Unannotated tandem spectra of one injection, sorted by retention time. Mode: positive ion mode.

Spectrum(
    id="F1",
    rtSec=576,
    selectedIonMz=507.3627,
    peaks={95.0851: 5, 101.0546: 7, 109.0982: 7, 121.1000: 7, 137.0533: 7, 139.0707: 5, 139.1047: 6, 149.1281: 6, 159.1005: 7, 185.0741: 7, 251.1199: 6, 269.1375: 7, 315.1573: 6, 335.2542: 7, 347.1954: 5, 355.2898: 7, 381.3149: 7, 410.3756: 7, 491.4364: 5, 504.3425: 4, 505.3422: 7, 507.3654: 100}
)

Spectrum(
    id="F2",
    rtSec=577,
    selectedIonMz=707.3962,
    peaks={89.0540: 4, 95.0830: 3, 113.0554: 3, 133.0826: 10, 135.1158: 3, 137.1273: 3, 177.1081: 6, 184.0701: 11, 221.1341: 6, 247.2390: 3, 249.0031: 3, 283.2614: 7, 284.2611: 4, 297.0213: 15, 298.0299: 4, 307.2582: 18, 308.2658: 5, 309.2780: 25, 310.2757: 4, 311.2926: 3, 314.0154: 3, 315.0328: 16, 316.0368: 5, 333.0340: 7, 365.1375: 11, 366.1477: 3, 393.2090: 4, 533.2719: 4, 577.2628: 8, 595.2810: 3, 633.3207: 3, 651.3306: 17, 652.3258: 3, 653.3426: 3, 705.4673: 3, 707.3970: 100}
)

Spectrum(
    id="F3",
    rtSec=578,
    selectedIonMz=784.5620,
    peaks={115.0715: 9, 117.0877: 15, 133.0824: 10, 157.1176: 13, 175.1284: 34, 177.1089: 8, 184.0702: 100, 186.1206: 23, 206.1377: 7, 215.1415: 9, 221.1354: 6, 233.1730: 29, 244.1640: 10, 273.1895: 9, 283.2643: 9, 291.2128: 8, 302.2048: 11, 302.7065: 9, 307.2616: 39, 308.2626: 11, 309.2776: 56, 310.2809: 13, 349.2555: 8, 389.2494: 11, 407.3009: 9, 447.2866: 13, 466.3440: 5, 483.3796: 10, 505.3383: 11, 563.3713: 11, 679.4518: 7, 723.4910: 19, 724.4979: 5, 780.5616: 6, 781.5684: 9, 782.5656: 70}
)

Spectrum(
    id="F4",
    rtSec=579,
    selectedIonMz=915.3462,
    peaks={117.0877: 6, 133.0806: 15, 161.1150: 5, 175.0977: 5, 177.1094: 5, 199.1227: 5, 219.1220: 5, 221.1353: 16, 237.1597: 5, 283.2567: 7, 307.2597: 66, 308.2660: 21, 309.2341: 5, 309.2769: 100, 310.2794: 18, 314.9830: 5, 320.7292: 5, 326.2240: 5, 335.2902: 7, 353.3042: 4, 364.2595: 5, 371.2260: 5, 415.2571: 5, 439.3471: 6, 455.3491: 5, 460.2813: 5, 483.3792: 12, 491.3730: 5, 783.5730: 4, 911.6026: 6, 911.6805: 6, 912.5616: 5, 912.6483: 7, 913.5819: 15, 913.6503: 6, 915.3419: 5}
)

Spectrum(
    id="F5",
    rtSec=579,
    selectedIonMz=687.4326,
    peaks={133.0880: 16, 143.1057: 10, 144.0766: 6, 177.0206: 8, 205.0119: 14, 207.0275: 21, 211.0245: 9, 211.1365: 8, 225.0342: 19, 227.1273: 9, 241.0302: 11, 251.0180: 8, 255.0117: 6, 269.0294: 11, 283.0082: 11, 283.2644: 21, 295.0077: 10, 297.0207: 100, 298.0263: 8, 301.0192: 22, 307.2614: 26, 308.2694: 11, 309.2754: 48, 310.2899: 6, 315.0334: 67, 316.0347: 18, 339.2825: 14, 371.0938: 20, 427.1641: 7, 437.2385: 7, 481.3941: 6, 509.3884: 7, 531.3779: 8, 599.3900: 11, 615.3578: 7, 685.4993: 18}
)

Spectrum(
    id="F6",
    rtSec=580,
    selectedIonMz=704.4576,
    peaks={177.1060: 5, 184.0722: 17, 207.0235: 6, 225.0378: 12, 249.0038: 8, 251.0187: 10, 267.0104: 14, 269.0253: 11, 283.2603: 4, 295.0067: 15, 297.0216: 89, 298.0240: 16, 307.2628: 18, 309.2758: 16, 310.2787: 5, 313.0194: 20, 315.0329: 100, 316.0362: 17, 317.0367: 5, 323.0741: 7, 325.0965: 4, 333.0414: 9, 339.2883: 7, 365.1343: 5, 369.0855: 5, 371.0954: 21, 427.1578: 11, 651.3387: 6, 701.4661: 8, 702.4634: 5}
)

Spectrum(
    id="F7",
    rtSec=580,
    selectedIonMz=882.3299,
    peaks={89.0552: 5, 133.0808: 11, 177.1062: 7, 188.1019: 9, 283.2574: 12, 284.2705: 5, 307.2598: 81, 308.2650: 13, 309.2765: 100, 310.2779: 22, 333.2695: 4, 342.2351: 6, 353.3062: 4, 364.2393: 5, 441.3599: 5, 483.3665: 6, 878.7303: 23, 879.7274: 37, 880.5790: 7, 880.6565: 6, 880.7299: 9}
)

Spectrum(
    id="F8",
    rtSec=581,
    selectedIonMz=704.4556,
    peaks={89.0538: 7, 117.0867: 6, 133.0868: 6, 177.1076: 9, 184.0702: 52, 223.0207: 7, 225.0373: 15, 227.1236: 5, 248.9995: 14, 251.0162: 6, 267.0094: 11, 269.0252: 9, 287.0283: 6, 295.0038: 29, 297.0232: 100, 298.0244: 8, 305.0412: 6, 307.2608: 28, 308.2649: 6, 309.2767: 38, 311.2908: 6, 313.0146: 13, 315.0314: 74, 316.0381: 15, 323.0691: 6, 333.0379: 11, 337.1051: 23, 351.0663: 6, 365.1330: 14, 371.0984: 16, 423.1989: 5, 427.1554: 13, 483.2232: 9, 651.3356: 16, 701.4500: 7, 701.4863: 7}
)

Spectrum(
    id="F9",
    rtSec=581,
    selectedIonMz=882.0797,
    peaks={133.0826: 11, 177.1085: 21, 221.1355: 7, 233.1823: 8, 263.2308: 7, 265.1651: 14, 271.2756: 5, 283.2575: 22, 307.2626: 100, 308.2638: 20, 309.2761: 99, 310.2781: 26, 317.6990: 6, 321.2468: 6, 327.1961: 7, 333.2838: 11, 342.2444: 6, 353.3050: 8, 382.7728: 5, 383.7985: 6, 385.2534: 6, 386.2941: 6, 393.2109: 6, 393.2948: 8, 395.3210: 6, 429.2735: 6, 437.2380: 8, 439.3405: 6, 441.3503: 7, 463.2465: 6, 487.2802: 7, 491.3300: 7, 603.3982: 5, 784.5707: 7, 878.7267: 71, 879.7346: 76}
)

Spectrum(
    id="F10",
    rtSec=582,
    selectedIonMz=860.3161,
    peaks={87.0398: 7, 113.0585: 7, 133.0820: 15, 135.1116: 6, 161.1103: 5, 177.1091: 21, 184.2143: 4, 189.1569: 5, 221.1367: 7, 223.1262: 6, 254.1344: 8, 263.2267: 6, 265.1592: 10, 265.2479: 10, 283.1768: 8, 283.2591: 15, 307.2610: 100, 308.2684: 17, 309.2760: 98, 310.2753: 25, 311.2805: 6, 333.1873: 8, 335.2838: 5, 349.1821: 5, 351.2883: 5, 353.3036: 7, 363.2411: 4, 364.2478: 5, 439.3347: 7, 466.3771: 4, 467.3712: 5, 525.3525: 5, 857.5894: 14, 857.6620: 15, 858.5818: 7, 858.6704: 11}
)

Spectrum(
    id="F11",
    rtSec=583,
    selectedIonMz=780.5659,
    peaks={87.0381: 8, 89.0557: 9, 117.0850: 23, 133.0811: 34, 137.1073: 8, 149.0211: 9, 157.1198: 23, 166.1196: 10, 175.1305: 13, 177.1118: 19, 184.0699: 61, 185.1124: 13, 186.1202: 11, 215.1413: 15, 233.1713: 29, 273.1841: 9, 283.2545: 16, 291.2131: 17, 307.2588: 80, 308.2637: 12, 309.2776: 98, 310.2777: 25, 327.1947: 8, 330.2177: 8, 331.2198: 9, 337.1022: 13, 393.2961: 100, 394.3099: 12, 395.3127: 11, 413.2647: 50, 414.2631: 11, 505.3463: 11, 621.4115: 11, 679.4513: 8, 723.5006: 14, 765.5605: 8}
)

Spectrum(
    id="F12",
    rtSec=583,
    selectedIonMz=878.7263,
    peaks={89.0573: 4, 117.0860: 7, 133.0849: 16, 177.1078: 11, 283.1741: 5, 283.2587: 6, 291.2641: 4, 307.2607: 30, 308.2662: 8, 309.2764: 100, 310.2805: 28, 484.3836: 14, 485.3840: 5, 489.3502: 11, 878.7241: 16}
)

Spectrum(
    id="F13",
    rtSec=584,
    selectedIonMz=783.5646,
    peaks={102.0629: 5, 115.0713: 11, 117.0883: 8, 133.0840: 6, 157.1210: 5, 175.1302: 15, 177.1080: 9, 184.0701: 100, 185.0775: 6, 186.1226: 6, 233.1763: 9, 265.1621: 6, 272.1723: 6, 283.2630: 4, 291.2198: 7, 307.2628: 38, 309.2721: 39, 310.2811: 16, 353.3033: 4, 367.2695: 4, 393.2949: 14, 394.3006: 4, 413.2641: 16, 414.2727: 5, 445.2583: 4, 679.4617: 4, 723.4907: 10, 737.4999: 5, 779.4564: 5, 780.4658: 10, 780.5518: 16, 781.5626: 18, 783.5717: 24}
)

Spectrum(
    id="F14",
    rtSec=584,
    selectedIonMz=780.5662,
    peaks={99.0778: 9, 115.0708: 16, 117.0884: 35, 133.0830: 16, 146.0906: 8, 157.1185: 17, 175.1296: 20, 177.1060: 13, 184.0707: 70, 186.1205: 7, 221.1332: 10, 233.1718: 29, 283.2594: 18, 291.2172: 18, 295.6830: 8, 307.2619: 89, 308.2603: 20, 309.2767: 100, 310.2766: 31, 333.2865: 9, 337.1118: 7, 371.2255: 9, 389.2528: 16, 393.2945: 12, 413.2613: 15, 446.2991: 9, 465.3583: 7, 483.3482: 9, 505.3447: 8, 563.3826: 11, 679.4630: 7, 723.4959: 15, 737.4919: 7, 777.5486: 8, 778.4819: 8, 780.5562: 74}
)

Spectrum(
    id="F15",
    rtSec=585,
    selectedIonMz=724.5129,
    peaks={115.0710: 25, 117.0859: 40, 133.0817: 38, 157.1198: 18, 175.1292: 60, 177.1111: 25, 186.1205: 16, 197.1118: 18, 215.1392: 19, 233.1716: 51, 244.1639: 17, 273.1793: 19, 283.1761: 16, 283.2660: 19, 284.2674: 18, 307.2616: 46, 308.2621: 14, 309.2755: 78, 310.2787: 22, 337.1033: 100, 338.1004: 20, 371.2392: 16, 389.2550: 20, 437.2341: 16, 438.2851: 18, 447.2923: 33, 456.3121: 14, 476.3385: 15, 496.3336: 14, 505.3329: 60, 563.3715: 34, 564.3844: 15, 621.4310: 19, 679.4622: 38, 721.5004: 16, 721.6328: 17}
)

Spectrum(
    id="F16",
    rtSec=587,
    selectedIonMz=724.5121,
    peaks={99.0769: 27, 117.0869: 91, 133.0814: 32, 157.1180: 45, 159.1352: 21, 175.1276: 99, 177.1048: 29, 215.1409: 22, 233.1703: 66, 234.1747: 20, 235.1548: 29, 273.1824: 24, 283.2608: 38, 284.2622: 21, 291.2173: 27, 307.2597: 66, 309.2762: 100, 337.0999: 74, 337.2689: 30, 338.1059: 20, 349.2560: 35, 367.2718: 21, 389.2455: 45, 409.2618: 23, 438.2865: 38, 447.2887: 58, 505.3369: 43, 563.3743: 45, 599.4351: 22, 621.3250: 26, 621.4149: 47, 622.4235: 23, 679.4689: 39, 680.4685: 19, 721.4808: 27, 722.5577: 25}
)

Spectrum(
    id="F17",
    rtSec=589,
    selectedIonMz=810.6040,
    peaks={117.0873: 40, 157.1171: 21, 173.1155: 11, 175.1311: 44, 177.1078: 12, 184.0702: 26, 186.1203: 26, 215.1477: 18, 233.1703: 38, 244.1605: 26, 262.1941: 12, 273.1992: 17, 283.2598: 53, 291.2137: 30, 302.2047: 23, 307.2609: 40, 308.2581: 11, 309.2760: 70, 310.2773: 12, 389.2462: 9, 407.2946: 16, 447.2893: 36, 465.3390: 11, 483.3559: 11, 497.3578: 15, 505.3341: 16, 563.3741: 21, 619.3975: 10, 621.4225: 16, 674.4996: 13, 679.4505: 9, 737.5068: 14, 749.4968: 11, 808.5775: 52, 808.6855: 100, 810.5966: 37}
)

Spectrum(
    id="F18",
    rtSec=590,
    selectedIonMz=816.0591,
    peaks={117.0872: 30, 157.1192: 15, 175.1289: 68, 177.1127: 13, 184.0715: 14, 186.1207: 25, 206.1414: 15, 215.1477: 13, 233.1734: 41, 244.1606: 27, 273.1848: 30, 302.2029: 26, 307.2613: 73, 308.2613: 22, 309.2733: 100, 310.2734: 19, 331.2198: 26, 363.2470: 13, 367.2658: 14, 389.2498: 19, 445.2853: 13, 447.2931: 25, 505.3329: 31, 506.3338: 12, 563.3753: 32, 679.4725: 23, 737.5042: 15, 738.5201: 12, 795.5422: 16, 812.5418: 14, 812.6160: 14, 813.0823: 21, 813.5967: 48, 813.6417: 87, 814.0828: 18, 816.0631: 85}
)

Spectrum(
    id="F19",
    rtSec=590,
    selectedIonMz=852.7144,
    peaks={126.1342: 4, 133.0820: 10, 137.0917: 4, 147.1143: 4, 199.0884: 5, 210.1115: 4, 221.1950: 4, 249.1842: 5, 265.2496: 5, 283.1902: 5, 283.2606: 100, 284.2614: 16, 285.2635: 5, 290.2425: 4, 307.2611: 50, 308.2671: 9, 309.2351: 7, 309.2756: 53, 310.2803: 13, 319.2234: 6, 333.2729: 7, 365.1307: 4, 483.3765: 5, 505.3420: 6, 521.3557: 4, 558.3670: 4, 639.3771: 5, 652.5852: 4, 723.4945: 4, 727.3965: 4, 782.5560: 7, 850.6096: 5, 852.7117: 13}
)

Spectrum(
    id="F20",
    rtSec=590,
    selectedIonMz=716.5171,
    peaks={115.0721: 14, 117.0860: 20, 133.0837: 38, 135.0967: 15, 157.1176: 41, 175.1297: 50, 177.1110: 18, 184.0678: 31, 233.1720: 35, 234.1744: 24, 242.1806: 12, 270.7065: 19, 273.1860: 12, 283.2610: 40, 307.2629: 100, 308.2630: 19, 309.2755: 37, 337.0956: 15, 339.2729: 12, 340.2253: 15, 341.2862: 12, 342.7543: 12, 349.2555: 14, 351.2388: 12, 367.2671: 18, 441.2413: 14, 447.2878: 19, 483.3534: 20, 505.3332: 30, 575.5208: 12, 599.4362: 17, 621.4196: 12, 622.4151: 12, 713.5385: 14, 714.4565: 19, 714.5536: 19}
)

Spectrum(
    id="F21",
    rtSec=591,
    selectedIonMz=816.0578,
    peaks={99.0765: 24, 115.0703: 22, 117.0879: 31, 133.0816: 12, 175.1286: 45, 177.1118: 16, 186.1195: 41, 206.1346: 15, 215.1398: 36, 221.1358: 16, 233.1699: 59, 244.1631: 39, 273.1873: 24, 291.2129: 13, 302.2050: 25, 307.2620: 66, 309.2757: 84, 310.2748: 17, 331.2210: 21, 360.2530: 12, 389.2506: 40, 447.2874: 27, 503.3201: 15, 505.3326: 29, 561.3583: 13, 563.3740: 29, 621.4189: 24, 679.4633: 22, 737.4980: 24, 796.5434: 13, 812.6382: 14, 813.0870: 34, 813.5801: 78, 813.6415: 100, 814.0861: 19, 816.0600: 96}
)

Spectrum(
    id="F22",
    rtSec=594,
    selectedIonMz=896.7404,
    peaks={89.0547: 8, 133.0832: 12, 168.1027: 4, 177.1118: 9, 178.1101: 4, 183.2098: 5, 221.1409: 6, 253.0702: 4, 264.2413: 5, 271.2603: 5, 283.1755: 4, 283.2603: 100, 284.2644: 17, 307.2605: 40, 308.2609: 5, 309.2361: 4, 309.2744: 39, 310.2775: 9, 337.1100: 7, 341.2260: 4, 349.1809: 4, 371.3272: 5, 437.0435: 5, 497.3408: 4, 893.4952: 4, 894.6388: 5, 896.7374: 39}
)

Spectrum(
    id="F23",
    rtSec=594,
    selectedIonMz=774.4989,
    peaks={87.0432: 5, 95.0820: 8, 133.0806: 14, 161.1318: 5, 173.1309: 5, 184.0701: 100, 185.0733: 5, 221.1370: 5, 233.1944: 4, 277.2158: 8, 283.1740: 5, 283.2578: 7, 284.2656: 7, 303.0433: 5, 306.2524: 5, 307.2585: 16, 309.2798: 58, 310.2762: 15, 321.0614: 9, 337.1021: 16, 339.0741: 7, 341.2342: 6, 349.0519: 5, 367.0642: 17, 405.1866: 5, 423.1214: 12, 452.2026: 5, 459.3274: 4, 481.2688: 8, 581.3491: 5, 770.6126: 9, 771.5235: 6, 771.6268: 6, 772.0284: 7, 772.5154: 6, 772.6249: 6}
)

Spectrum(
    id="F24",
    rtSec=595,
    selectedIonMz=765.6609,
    peaks={183.2069: 5, 184.0706: 38, 185.0746: 19, 186.0764: 5, 283.2601: 100, 284.2636: 23, 307.2584: 10, 309.2787: 14, 310.2812: 6, 337.1067: 4, 365.1372: 18, 762.5854: 7, 763.4579: 8, 763.5882: 10}
)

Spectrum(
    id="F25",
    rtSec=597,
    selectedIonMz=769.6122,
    peaks={133.0806: 10, 144.0731: 5, 184.0701: 100, 185.0673: 4, 246.2251: 6, 249.1109: 4, 283.2636: 15, 284.2618: 16, 285.2642: 6, 293.0711: 4, 307.2576: 23, 308.2645: 6, 309.2765: 34, 310.2439: 4, 310.2760: 13, 337.0978: 5, 363.0404: 6, 393.2088: 5, 395.3195: 4, 453.8248: 4, 533.3725: 7, 767.5107: 6, 767.5727: 8, 769.6158: 65}
)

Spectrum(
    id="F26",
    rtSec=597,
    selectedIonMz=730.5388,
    peaks={133.0972: 5, 184.0691: 100, 283.2678: 4, 307.2605: 11, 309.2761: 12, 337.2724: 12, 338.2758: 5, 339.2920: 8, 727.5859: 6, 728.5199: 4}
)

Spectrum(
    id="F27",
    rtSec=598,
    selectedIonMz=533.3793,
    peaks={96.0838: 3, 109.0969: 2, 109.1319: 3, 113.0893: 2, 121.0631: 3, 123.0796: 3, 125.0550: 3, 133.1030: 2, 139.1062: 2, 142.9419: 2, 147.0428: 2, 149.0968: 3, 169.0982: 3, 193.1193: 2, 194.1308: 3, 223.1348: 2, 227.1175: 2, 229.1285: 2, 233.1383: 2, 237.2052: 3, 249.1052: 3, 250.1628: 2, 259.1666: 2, 261.1063: 2, 275.1304: 3, 277.1390: 2, 286.9946: 2, 333.3170: 2, 425.3136: 2, 462.2460: 2, 466.3625: 2, 489.3915: 2, 530.4297: 2, 531.3517: 3, 531.3921: 4, 533.3779: 100}
)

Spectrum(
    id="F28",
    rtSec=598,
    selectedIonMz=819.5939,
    peaks={117.0836: 26, 157.1189: 18, 159.1380: 13, 175.1289: 28, 177.1149: 13, 184.0690: 22, 186.1170: 19, 195.1460: 20, 233.1714: 29, 307.2616: 47, 308.2656: 14, 309.2767: 72, 311.2931: 19, 327.1979: 27, 337.0981: 29, 338.1096: 17, 342.2424: 16, 351.2785: 15, 365.1412: 24, 371.2328: 16, 376.9864: 13, 447.2779: 13, 451.3070: 15, 477.3483: 24, 500.3673: 14, 505.3354: 14, 752.5070: 13, 795.5351: 21, 815.0557: 15, 815.5565: 71, 816.0551: 100, 816.5595: 57, 817.0552: 25, 817.5073: 23, 817.5678: 21, 819.5956: 32}
)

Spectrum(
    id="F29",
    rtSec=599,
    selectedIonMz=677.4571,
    peaks={184.0729: 4, 283.2605: 10, 337.0993: 40, 338.1074: 6, 365.1331: 100, 366.1364: 15, 367.1366: 4, 675.5039: 4, 677.4644: 24}
)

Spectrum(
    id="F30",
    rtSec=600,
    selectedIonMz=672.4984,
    peaks={124.0827: 13, 125.0949: 21, 137.1447: 13, 147.0789: 18, 179.1428: 16, 189.1051: 21, 201.1065: 12, 227.1228: 100, 228.1287: 18, 249.1067: 13, 283.2635: 13, 297.2742: 13, 299.2296: 12, 307.2658: 13, 308.2607: 21, 309.2779: 14, 317.1639: 16, 335.2146: 44, 336.2130: 19, 337.2307: 13, 338.2739: 17, 349.2768: 16, 381.2229: 37, 391.2357: 14, 399.2343: 80, 417.2181: 16, 465.3654: 13, 467.3862: 14, 468.3660: 19, 483.3696: 17, 484.3864: 14, 489.3596: 14, 572.2656: 13, 610.4852: 18, 637.4632: 17, 669.4603: 15}
)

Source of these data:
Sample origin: Homo sapiens
Acquired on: maXis
Study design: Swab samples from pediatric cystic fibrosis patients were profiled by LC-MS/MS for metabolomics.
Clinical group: pediatric cystic fibrosis
Method: maXis LC-MS/MS
Project: Pediatric CF samples
Repository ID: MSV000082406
